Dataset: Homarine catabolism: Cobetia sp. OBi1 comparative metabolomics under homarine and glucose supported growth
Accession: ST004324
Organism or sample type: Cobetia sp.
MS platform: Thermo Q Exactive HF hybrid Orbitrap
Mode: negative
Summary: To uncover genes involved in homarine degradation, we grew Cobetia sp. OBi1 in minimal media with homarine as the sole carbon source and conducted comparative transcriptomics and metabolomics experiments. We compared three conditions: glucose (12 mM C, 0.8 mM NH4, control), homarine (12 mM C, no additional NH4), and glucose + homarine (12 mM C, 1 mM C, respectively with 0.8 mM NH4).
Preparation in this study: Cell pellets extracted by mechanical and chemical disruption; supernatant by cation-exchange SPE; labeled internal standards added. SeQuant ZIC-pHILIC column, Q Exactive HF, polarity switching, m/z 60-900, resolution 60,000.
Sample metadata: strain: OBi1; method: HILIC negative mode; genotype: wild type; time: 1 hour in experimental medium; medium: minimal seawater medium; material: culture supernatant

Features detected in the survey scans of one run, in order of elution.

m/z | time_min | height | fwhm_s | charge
156.056 | 17.68 | 9.6e4 | 25 | -
92.032 | 17.68 | 7.5e4 | 18 | -
204.989 | 17.70 | 3.1e5 | 17 | -
141.000 | 17.70 | 2.4e5 | 10 | -
164.082 | 17.70 | 1.2e5 | 46 | -
180.077 | 17.70 | 6.3e4 | 6 | -
65.997 | 17.72 | 3.2e5 | 12 | -
154.062 | 17.72 | 8.6e4 | 8 | -
99.008 | 17.72 | 8.5e4 | 8 | -
135.067 | 17.72 | 8.0e4 | 13 | -
244.976 | 17.73 | 6.5e4 | 10 | -
122.967 | 17.75 | 8.5e4 | 103 | -
325.185 | 17.75 | 7.5e4 | 49 | -
158.072 | 17.75 | 7.3e4 | 6 | -
198.954 | 17.75 | 7.3e4 | 15 | -
113.023 | 17.75 | 6.9e4 | 14 | -
157.086 | 17.76 | 7.3e4 | 14 | -
146.024 | 17.78 | 6.5e4 | 7 | -
61.009 | 17.81 | 1.2e5 | 12 | -
61.017 | 17.82 | 9.8e4 | 6 | -
90.009 | 17.86 | 4.0e5 | 4 | -
200.057 | 17.86 | 1.1e5 | 7 | -
147.030 | 17.86 | 1.0e5 | 24 | -
243.100 | 17.86 | 8.1e4 | 10 | -
230.105 | 17.87 | 7.7e4 | 6 | -
79.029 | 17.87 | 6.2e4 | 8 | -
94.040 | 17.87 | 6.1e4 | 11 | -
227.136 | 17.89 | 9.4e4 | 15 | -
99.008 | 17.89 | 7.0e4 | 14 | -
84.027 | 17.90 | 6.5e4 | 13 | -
115.039 | 17.92 | 1.6e5 | 9 | -
94.004 | 17.92 | 1.2e5 | 8 | -
314.886 | 17.93 | 1.1e5 | 7 | -
104.024 | 17.97 | 1.0e5 | 11 | -
159.067 | 17.98 | 4.9e5 | 5 | -
175.062 | 17.98 | 4.8e5 | 8 | -
133.051 | 17.98 | 4.6e5 | 6 | -
189.078 | 17.98 | 3.9e5 | 8 | -
90.009 | 17.98 | 3.7e5 | 6 | -
149.046 | 17.98 | 3.4e5 | 6 | -
